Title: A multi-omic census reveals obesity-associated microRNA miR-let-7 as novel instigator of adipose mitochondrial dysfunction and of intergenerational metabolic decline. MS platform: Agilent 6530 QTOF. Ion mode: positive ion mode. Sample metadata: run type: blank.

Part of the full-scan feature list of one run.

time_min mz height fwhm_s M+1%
5.12 261.077 8.1e3 3 28
5.12 725.311 6.3e3 7 -
5.13 1009.353 4.6e4 3 46
5.13 1025.326 8.1e3 3 49
5.14 720.356 5.5e3 6 40
5.14 747.296 6.8e3 1 35
5.15 571.191 2.0e4 2 -
5.16 163.133 1.9e4 3 8
5.16 185.115 5.9e3 3 11
5.16 549.208 6.3e5 3 24
5.16 291.077 1.2e4 3 30
5.16 107.071 4.0e3 3 -
5.16 497.185 3.9e3 3 18
5.17 527.226 2.3e6 3 25
5.17 544.252 3.3e5 3 24
5.17 565.179 6.6e4 3 26
5.17 581.144 3.1e4 3 25
5.17 283.090 9.9e3 3 25
5.17 569.191 3.6e3 3 24
5.18 587.163 4.7e3 3 -
5.19 747.302 4.9e3 1 36
5.19 791.321 4.2e3 4 35
5.20 571.252 1.2e6 2 28
5.20 588.279 6.8e5 2 29
5.20 593.234 5.0e5 2 27
5.20 609.205 5.6e4 2 29
5.20 305.104 9.2e3 2 28
5.21 625.171 2.3e4 2 27
5.21 313.090 1.1e4 3 28
5.22 541.207 3.7e3 3 -
5.22 631.188 8.1e3 3 -
5.24 632.305 6.7e5 2 30
5.24 615.279 5.5e5 2 29
5.24 637.261 2.8e5 2 28
5.24 659.243 7.7e4 1 29
5.24 653.232 3.6e4 2 30
5.24 669.197 1.3e4 2 32
5.24 675.215 9.8e3 2 -
5.24 335.104 7.6e3 2 40
5.24 327.117 7.6e3 2 30
5.25 207.160 1.6e5 2 11
5.25 224.186 6.7e4 2 12
5.25 229.142 4.4e4 2 11
5.25 151.097 6.2e3 2 -
5.25 795.216 4.8e3 3 35
5.25 245.117 4.3e3 2 -
5.25 133.086 4.2e3 2 -
5.27 719.240 4.5e3 2 -
5.27 839.241 3.7e3 2 -
5.28 676.331 4.6e5 2 32
5.28 659.303 2.4e5 2 30
5.28 681.286 1.7e5 2 30
5.28 697.258 1.9e4 2 36
5.28 357.117 6.0e3 2 43
5.28 713.224 5.2e3 2 41
5.28 349.131 5.5e3 2 34
5.30 363.160 5.3e3 2 37
5.30 720.357 2.3e5 2 33
5.30 703.329 1.2e5 2 31
5.30 725.312 8.5e4 2 33
5.30 741.284 1.0e4 2 40
5.30 379.129 5.0e3 2 33
5.30 371.144 4.0e3 2 33
5.33 764.382 7.7e4 2 34
5.33 747.354 3.8e4 2 39
5.33 769.338 3.0e4 2 37
5.33 382.696 2.7e4 2 39
5.33 385.173 1.7e4 2 36
5.33 393.159 5.0e3 2 35
5.33 785.310 4.4e3 2 34
5.35 404.708 3.4e4 2 40
5.35 808.407 1.6e4 2 39
5.35 407.186 1.3e4 2 42
5.35 246.243 7.0e3 2 20
5.35 813.362 6.8e3 2 35
5.36 429.199 5.5e3 2 45
5.37 426.721 1.3e4 2 46
5.37 286.069 6.5e3 2 -
5.39 448.735 4.4e3 2 49
5.39 151.111 3.9e3 2 -
5.41 249.110 1.7e4 2 -
5.41 244.154 1.0e4 2 14
5.41 227.128 8.5e3 2 -
5.44 304.027 9.3e3 2 17
5.45 191.070 9.9e4 2 12
5.45 209.081 5.9e4 2 13
5.46 288.180 2.2e4 2 15
5.46 293.137 2.1e4 2 16
5.46 271.155 1.8e4 2 17
5.49 272.259 4.6e3 2 27
5.49 205.088 4.0e3 3 -
5.49 205.085 4.1e3 3 -
5.49 177.092 3.8e3 2 -
5.50 332.207 3.7e4 2 18
5.50 337.162 1.4e4 2 16
5.50 315.181 8.0e3 2 15
5.52 221.081 5.8e3 2 -
5.53 376.233 3.2e4 2 20
5.53 307.115 7.7e3 2 11
5.53 381.189 7.6e3 2 27
5.53 302.160 5.5e3 2 -
5.53 286.274 4.6e3 2 -
5.54 200.237 7.5e3 2 -
5.55 420.260 2.3e4 2 25
5.55 89.507 7.5e3 51 -
5.55 425.216 3.8e3 3 -
5.56 141.958 8.5e3 54 -
5.56 351.142 5.1e3 2 19
5.56 346.186 4.2e3 2 28
5.56 464.285 1.5e4 2 26
5.58 508.311 6.5e3 2 29
5.60 358.126 7.6e3 5 16
5.61 244.193 1.1e4 1 -
5.61 266.175 4.4e3 2 -
5.61 226.181 4.8e3 2 -
5.63 191.104 8.7e3 2 14
5.63 169.122 6.1e3 2 -
5.63 182.984 5.3e3 57 -
5.67 314.306 3.9e3 2 22
5.67 406.202 1.4e4 2 35
5.68 274.275 6.7e4 2 20
5.70 230.248 9.8e3 2 12
5.71 290.269 1.0e4 2 18
5.78 200.237 6.1e3 2 -
5.83 272.259 5.5e3 2 21
5.84 214.253 3.8e3 2 21
5.85 471.178 1.1e4 3 30
5.86 343.296 2.4e4 2 21
5.86 365.277 1.1e4 2 -
5.88 228.269 1.5e5 2 17
5.89 256.300 6.9e4 2 19
5.92 515.204 1.9e4 4 28
5.92 537.187 6.1e3 4 32
5.92 559.186 1.3e4 2 -
5.94 708.334 3.8e3 2 36
5.96 603.196 6.6e4 2 27
5.96 559.229 2.7e4 3 29
5.96 619.168 1.2e4 2 29
5.97 581.212 1.7e4 2 28
5.97 576.256 1.2e4 3 30
5.99 620.282 2.1e4 3 33
5.99 625.238 1.6e4 3 33
5.99 663.194 1.0e4 3 37
6.00 647.222 6.2e4 3 31
6.00 302.304 8.1e3 2 25
6.00 228.196 7.3e3 4 19
6.00 250.178 6.4e3 4 19
6.03 691.248 5.7e4 2 30
6.03 664.308 1.9e4 4 37
6.03 669.264 1.1e4 4 36
6.04 707.220 8.3e3 3 38
6.05 713.291 6.3e3 5 38
6.05 708.334 1.1e4 5 44
6.06 735.274 2.4e4 3 34
6.06 751.245 4.4e3 3 33
6.07 279.093 4.3e3 2 24
6.07 227.126 8.7e4 2 11
6.07 205.144 3.9e4 2 13
6.07 87.045 1.5e4 2 4
6.07 222.170 1.0e4 2 14
6.07 752.358 5.3e3 3 37
6.08 779.300 8.5e3 3 35
6.09 270.315 5.2e3 3 -
6.10 195.174 7.1e3 2 -
6.15 342.372 7.1e3 2 27
6.16 340.357 1.2e4 2 26
6.16 255.160 4.8e3 1 -
6.18 304.301 1.2e4 2 20
6.18 256.301 1.6e5 2 18
6.20 158.154 5.6e4 2 11
6.23 342.372 1.1e4 2 22
6.23 479.225 3.5e3 7 -
6.25 340.357 1.5e4 2 28
6.29 371.326 1.1e4 2 22
6.29 393.307 5.2e3 2 22
6.30 249.207 7.7e3 2 20
6.31 271.189 8.6e3 3 18
6.31 309.132 5.9e3 3 -
6.32 298.347 1.4e4 2 23
6.34 342.372 5.9e3 3 23
6.36 423.235 6.2e3 5 28
6.39 177.055 1.0e4 2 13
6.39 223.097 9.0e3 2 -
6.39 149.024 4.1e3 2 13
6.40 457.159 8.3e3 2 23
6.40 473.133 5.8e3 2 26
6.41 332.330 8.4e3 2 31
6.43 409.176 8.5e3 2 -
6.43 387.194 4.8e3 2 23
6.43 425.153 3.6e3 2 24
6.44 284.331 1.4e4 2 20
6.47 495.127 9.2e3 2 25
6.51 326.379 3.9e5 2 23
6.52 485.190 1.5e4 4 26
6.52 480.234 9.7e3 5 27
6.52 501.164 9.3e3 4 29
6.53 360.339 5.5e3 5 27
6.54 305.174 4.1e3 3 -
6.58 430.389 4.9e3 2 36
6.59 209.190 5.0e3 3 25
